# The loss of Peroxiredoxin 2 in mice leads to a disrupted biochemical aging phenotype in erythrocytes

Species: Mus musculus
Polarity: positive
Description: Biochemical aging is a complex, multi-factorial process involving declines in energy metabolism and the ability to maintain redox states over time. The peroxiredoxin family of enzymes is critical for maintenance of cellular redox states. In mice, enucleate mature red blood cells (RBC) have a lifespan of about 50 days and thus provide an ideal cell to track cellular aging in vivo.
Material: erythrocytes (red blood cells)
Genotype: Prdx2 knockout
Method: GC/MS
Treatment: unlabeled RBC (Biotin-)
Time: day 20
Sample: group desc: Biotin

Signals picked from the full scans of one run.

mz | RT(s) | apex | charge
178.1 | 960 | 7.6e4 | -
297.2 | 960 | 6.2e4 | -
251.1 | 960 | 1.0e5 | -
220.2 | 960 | 8.4e4 | -
264.1 | 960 | 6.6e4 | -
97.2 | 961 | 6.4e4 | -
176.7 | 961 | 8.1e4 | -
203.2 | 961 | 6.5e4 | -
95.4 | 961 | 6.4e4 | -
190.6 | 962 | 1.7e5 | -
135.1 | 962 | 1.5e5 | -
339.9 | 962 | 9.5e4 | -
105.0 | 962 | 6.3e4 | -
222.1 | 962 | 1.0e5 | -
189.3 | 962 | 8.7e4 | -
119.3 | 962 | 8.2e4 | -
323.3 | 962 | 6.8e4 | -
219.1 | 962 | 8.5e4 | -
179.2 | 962 | 7.5e4 | -
161.3 | 963 | 8.0e4 | -
178.0 | 963 | 7.8e4 | -
190.2 | 963 | 1.0e5 | -
203.7 | 963 | 7.2e4 | -
72.4 | 963 | 2.1e5 | -
324.6 | 963 | 1.8e5 | -
132.4 | 964 | 1.1e5 | -
71.9 | 964 | 1.2e5 | -
269.2 | 964 | 7.9e4 | -
117.0 | 964 | 7.0e4 | -
202.9 | 964 | 8.8e4 | -
134.1 | 964 | 8.5e4 | -
428.6 | 965 | 6.5e4 | -
239.0 | 965 | 6.4e4 | -
223.1 | 965 | 6.3e4 | -
179.1 | 965 | 9.8e4 | -
96.7 | 965 | 9.3e4 | -
91.2 | 965 | 8.0e4 | -
279.1 | 965 | 7.5e4 | -
222.3 | 965 | 7.9e4 | -
118.2 | 965 | 7.2e4 | -
